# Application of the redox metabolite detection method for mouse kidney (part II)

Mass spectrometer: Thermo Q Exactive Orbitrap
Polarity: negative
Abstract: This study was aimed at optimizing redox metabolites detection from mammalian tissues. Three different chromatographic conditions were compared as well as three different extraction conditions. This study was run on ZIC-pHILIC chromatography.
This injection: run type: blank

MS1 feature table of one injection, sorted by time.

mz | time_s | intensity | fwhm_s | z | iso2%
288.895 | 833 | 3.3e4 | 9 | - | -
153.092 | 833 | 2.9e4 | 9 | - | -
304.861 | 833 | 2.8e4 | 11 | - | -
247.912 | 833 | 2.8e4 | 7 | - | -
225.150 | 833 | 2.8e4 | 7 | - | -
300.904 | 833 | 2.7e4 | 22 | - | -
213.186 | 833 | 2.5e4 | 11 | - | -
322.872 | 833 | 2.5e4 | 15 | - | -
207.139 | 835 | 3.2e4 | 20 | - | -
236.871 | 835 | 3.0e4 | 7 | - | -
221.155 | 837 | 5.1e4 | 9 | - | -
197.958 | 837 | 5.0e4 | 32 | - | -
322.862 | 837 | 4.2e4 | 5 | - | -
436.828 | 837 | 4.0e4 | 19 | - | -
72.993 | 837 | 3.1e4 | 23 | - | -
168.949 | 837 | 3.1e4 | 15 | - | -
131.071 | 837 | 3.0e4 | 12 | - | -
476.808 | 837 | 2.7e4 | 15 | - | -
154.015 | 837 | 2.7e4 | 7 | - | -
251.947 | 837 | 2.6e4 | 7 | - | -
359.892 | 837 | 2.5e4 | 8 | - | -
224.916 | 837 | 2.5e4 | 8 | - | -
169.087 | 839 | 4.7e4 | 58 | - | -
187.098 | 839 | 4.2e4 | 14 | - | -
114.020 | 839 | 3.8e4 | 14 | - | -
291.895 | 839 | 3.6e4 | 9 | - | -
362.866 | 839 | 2.9e4 | 6 | - | -
189.943 | 839 | 2.8e4 | 9 | - | -
252.944 | 839 | 2.6e4 | 19 | - | -
111.009 | 839 | 2.5e4 | 7 | - | -
391.909 | 839 | 2.4e4 | 6 | - | -
92.022 | 841 | 4.4e4 | 143 | - | -
169.123 | 841 | 3.8e4 | 21 | - | -
293.891 | 841 | 3.5e4 | 7 | - | -
94.984 | 841 | 3.3e4 | 11 | - | -
252.892 | 841 | 2.8e4 | 11 | - | -
348.883 | 841 | 2.6e4 | 5 | - | -
183.103 | 842 | 4.3e4 | 32 | - | -
241.145 | 842 | 3.7e4 | 18 | - | -
213.143 | 842 | 3.3e4 | 6 | - | -
460.847 | 842 | 3.2e4 | 3 | - | -
370.853 | 842 | 2.5e4 | 3 | - | -
113.024 | 844 | 4.1e4 | 18 | - | -
99.009 | 844 | 3.8e4 | 23 | - | -
269.249 | 844 | 3.8e4 | 10 | - | -
410.837 | 844 | 3.1e4 | 6 | - | -
315.886 | 844 | 3.0e4 | 4 | - | -
542.791 | 844 | 2.5e4 | 6 | - | -
98.025 | 845 | 5.8e4 | 107 | - | -
164.939 | 845 | 5.5e4 | 36 | - | -
122.033 | 845 | 3.9e4 | 17 | - | -
282.911 | 845 | 3.8e4 | 22 | - | -
256.902 | 845 | 3.3e4 | 7 | - | -
265.164 | 845 | 3.0e4 | 4 | - | -
170.028 | 845 | 2.8e4 | 6 | - | -
213.186 | 847 | 4.9e4 | 10 | - | -
172.142 | 847 | 3.1e4 | 18 | - | -
137.024 | 847 | 3.0e4 | 16 | - | -
277.931 | 847 | 2.8e4 | 9 | - | -
160.936 | 847 | 2.7e4 | 13 | - | -
227.129 | 847 | 2.7e4 | 11 | - | -
392.835 | 847 | 2.6e4 | 4 | - | -
153.092 | 847 | 2.5e4 | 6 | - | -
272.894 | 847 | 2.5e4 | 3 | - | -
348.883 | 847 | 2.4e4 | 9 | - | -
416.842 | 848 | 5.7e4 | 4 | - | -
352.858 | 848 | 4.2e4 | 4 | - | -
187.098 | 848 | 3.6e4 | 6 | - | -
234.158 | 848 | 3.4e4 | 18 | - | -
292.192 | 848 | 3.4e4 | 4 | - | -
446.849 | 848 | 3.2e4 | 4 | - | -
154.087 | 848 | 2.7e4 | 6 | - | -
273.890 | 848 | 2.5e4 | 4 | - | -
304.861 | 850 | 4.3e4 | 4 | - | -
190.919 | 850 | 4.1e4 | 10 | - | -
482.825 | 850 | 3.2e4 | 6 | - | -
315.885 | 850 | 3.1e4 | 3 | - | -
96.960 | 850 | 2.9e4 | 9 | - | -
328.888 | 850 | 2.9e4 | 27 | - | -
228.205 | 850 | 2.7e4 | 4 | - | -
274.887 | 850 | 2.6e4 | 7 | - | -
145.123 | 851 | 5.8e4 | 99 | - | -
127.076 | 851 | 5.7e4 | 38 | - | -
155.071 | 851 | 5.4e4 | 19 | - | -
370.853 | 851 | 4.1e4 | 4 | - | -
260.880 | 851 | 4.1e4 | 4 | - | -
99.045 | 851 | 3.7e4 | 45 | - | -
428.826 | 851 | 3.5e4 | 4 | - | -
236.105 | 851 | 2.9e4 | 3 | - | -
223.919 | 851 | 2.8e4 | 6 | - | -
234.945 | 851 | 2.7e4 | 9 | - | -
199.098 | 851 | 2.6e4 | 6 | - | -
476.809 | 851 | 2.5e4 | 6 | - | -
407.902 | 853 | 4.8e4 | 3 | - | -
220.147 | 853 | 4.4e4 | 4 | - | -
330.922 | 853 | 4.3e4 | 7 | - | -
223.134 | 853 | 3.2e4 | 12 | - | -
442.836 | 853 | 3.0e4 | 7 | - | -
282.252 | 853 | 2.9e4 | 7 | - | -
428.839 | 854 | 5.1e4 | 13 | - | -
